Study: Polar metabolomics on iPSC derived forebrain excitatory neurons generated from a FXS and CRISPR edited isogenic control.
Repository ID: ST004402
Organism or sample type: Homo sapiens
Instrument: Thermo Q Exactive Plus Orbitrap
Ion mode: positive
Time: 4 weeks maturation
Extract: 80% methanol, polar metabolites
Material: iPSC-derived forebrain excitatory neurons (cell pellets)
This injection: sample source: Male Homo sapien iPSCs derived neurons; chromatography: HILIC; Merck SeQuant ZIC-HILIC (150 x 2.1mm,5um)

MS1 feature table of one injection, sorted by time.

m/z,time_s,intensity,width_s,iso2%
190.071,591,4.4e4,23,-
228.123,591,3.8e4,62,-
556.793,591,3.7e4,16,-
170.117,591,3.4e4,38,-
111.044,591,3.2e4,38,-
237.955,591,2.9e4,10,-
81.034,591,2.7e4,13,-
212.165,591,2.4e4,20,-
223.075,592,3.1e5,14,-
481.884,592,1.5e5,23,-
114.055,592,1.4e5,58,-
140.011,592,1.1e5,17,-
196.961,592,4.5e4,13,-
309.973,592,3.6e4,33,-
150.128,592,3.2e4,19,-
236.995,592,2.9e4,14,-
259.957,592,2.9e4,17,-
153.066,592,2.6e4,38,-
221.017,592,2.4e4,16,-
336.894,594,2.5e5,25,-
298.059,594,1.3e5,14,-
319.072,594,8.4e4,10,-
118.082,594,7.0e4,62,-
433.887,594,4.4e4,23,-
578.775,594,3.4e4,26,-
82.066,594,3.1e4,13,-
204.008,594,3.0e4,36,-
178.071,594,2.3e4,7,-
119.093,594,2.0e4,10,-
264.071,595,1.5e5,13,-
140.071,595,1.2e5,16,-
246.061,595,5.2e4,12,-
476.827,595,4.1e4,19,-
396.861,595,3.6e4,35,-
83.050,595,2.9e4,16,-
335.931,595,2.7e4,23,-
252.071,596,4.6e5,14,-
357.934,596,1.2e5,73,-
658.742,596,3.0e4,14,-
187.108,596,2.6e4,28,-
